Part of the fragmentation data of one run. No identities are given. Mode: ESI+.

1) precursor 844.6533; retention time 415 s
184.0726 129
786.5986 999

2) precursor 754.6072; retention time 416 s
262.2528 124
363.2918 132
364.2935 195
365.2896 160
369.3534 136
574.5556 262
612.5391 119
613.5483 999
719.5596 135
736.6025 606

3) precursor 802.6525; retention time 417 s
184.0730 999
185.0762 196
186.0771 64
219.1729 55
220.1772 38
603.5353 74
744.5890 890
768.5831 59
774.5888 124
775.6084 135

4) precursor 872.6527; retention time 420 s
184.0731 148
813.6170 92
814.6210 722
872.6543 999

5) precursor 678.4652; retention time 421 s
493.2491 35
537.5223 107
549.3119 83
605.3756 151
661.4378 999
678.4686 87

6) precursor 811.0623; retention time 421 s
184.0726 999
185.0780 48
651.5435 44
762.5771 56
762.6090 180
763.5993 215
784.5836 228
785.5880 177
786.6007 106
787.6003 73

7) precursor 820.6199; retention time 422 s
184.0732 189
762.6003 680
820.6224 999

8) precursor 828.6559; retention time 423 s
184.0732 170
770.6054 999
828.6604 799

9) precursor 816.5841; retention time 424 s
184.0739 216
185.0788 70
186.0777 62
611.5532 44
631.5632 44
633.5000 37
633.5303 139
757.5143 999
758.5884 684
813.9551 36

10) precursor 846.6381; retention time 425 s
184.0731 145
759.6357 39
763.6058 30
788.6159 321
846.6374 999

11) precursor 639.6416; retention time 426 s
88.1137 360
264.2674 74
516.5198 30
534.5191 200
552.5308 60
552.5526 35
566.2513 27
622.3077 87
622.3331 29
639.6385 999

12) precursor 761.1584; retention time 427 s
124.9996 31
184.0731 999
185.0765 174
742.6295 35

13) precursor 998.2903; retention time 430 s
281.0507 54
341.0181 52
355.0697 170
371.1008 206
429.0878 149
445.1198 127
503.1062 81
519.1393 26
963.2479 122
998.2855 999

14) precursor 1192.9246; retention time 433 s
184.0698 87
259.1664 107
623.4991 146
785.6473 147
807.6052 153
807.6328 158
808.6247 106
808.6494 193
833.6482 203
1192.9161 999

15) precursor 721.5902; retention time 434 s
579.5333 160
580.5352 999

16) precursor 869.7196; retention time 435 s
184.0729 161
811.6655 999
869.7086 272

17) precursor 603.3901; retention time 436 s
88.1122 637
369.3499 595
585.5861 999

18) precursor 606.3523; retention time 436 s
223.0523 378
224.0554 212
271.2061 329
272.2099 453
279.1155 999
280.1184 859
335.1784 647
336.1817 873
494.1934 208
550.2576 331

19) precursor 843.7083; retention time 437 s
184.0729 204
785.6517 999

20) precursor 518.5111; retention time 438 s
89.0615 71
89.0828 11
133.0851 14
151.0962 345
319.2809 116
333.3022 54
483.3877 13
501.4093 20
518.5122 999

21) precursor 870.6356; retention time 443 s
184.0725 85
687.5695 35
811.5598 125
811.6639 29
812.6524 759
870.6335 999

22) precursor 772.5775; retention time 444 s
184.0734 999
631.5640 711
713.5301 43

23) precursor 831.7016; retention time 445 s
184.0733 223
773.6479 505
831.6908 999

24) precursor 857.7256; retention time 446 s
184.0731 145
799.6660 999

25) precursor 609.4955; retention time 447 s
59.0642 95
313.2744 25
314.2797 22
342.3112 20
574.4908 185
574.5716 34
591.5500 28
592.3813 20
592.5040 21
609.5004 999

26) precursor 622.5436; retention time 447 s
325.2731 93
327.2867 48
337.2720 110
587.4984 999
605.5172 119
622.5402 425

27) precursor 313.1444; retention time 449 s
91.0548 771
149.0217 999
205.0845 365
212.1275 120
229.1534 57
253.1558 71
296.1560 116
296.2243 109
296.2394 77
313.1437 730

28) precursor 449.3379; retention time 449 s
59.0643 518
162.9487 49
222.0185 23
262.2515 56
410.3037 127
410.3288 41
419.3104 766
419.8138 52
449.3380 999

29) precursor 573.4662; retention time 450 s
59.0635 191
299.2582 62
300.2520 61
313.2616 63
313.2712 58
314.2756 65
538.4897 464
538.5165 17
556.4301 35
573.4724 999

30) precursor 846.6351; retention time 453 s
184.0733 188
787.5552 77
787.6688 59
788.5994 42
788.6706 999
846.6342 759

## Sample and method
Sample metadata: run type: pooled QC
Data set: Metabolomics Workbench ST000819 - GNPS - Looking for changes in lipid levels with knock out of ACADM (shACADM) (part II)
Keywords: Metabolomics Workbench, ST000819, MS analysis
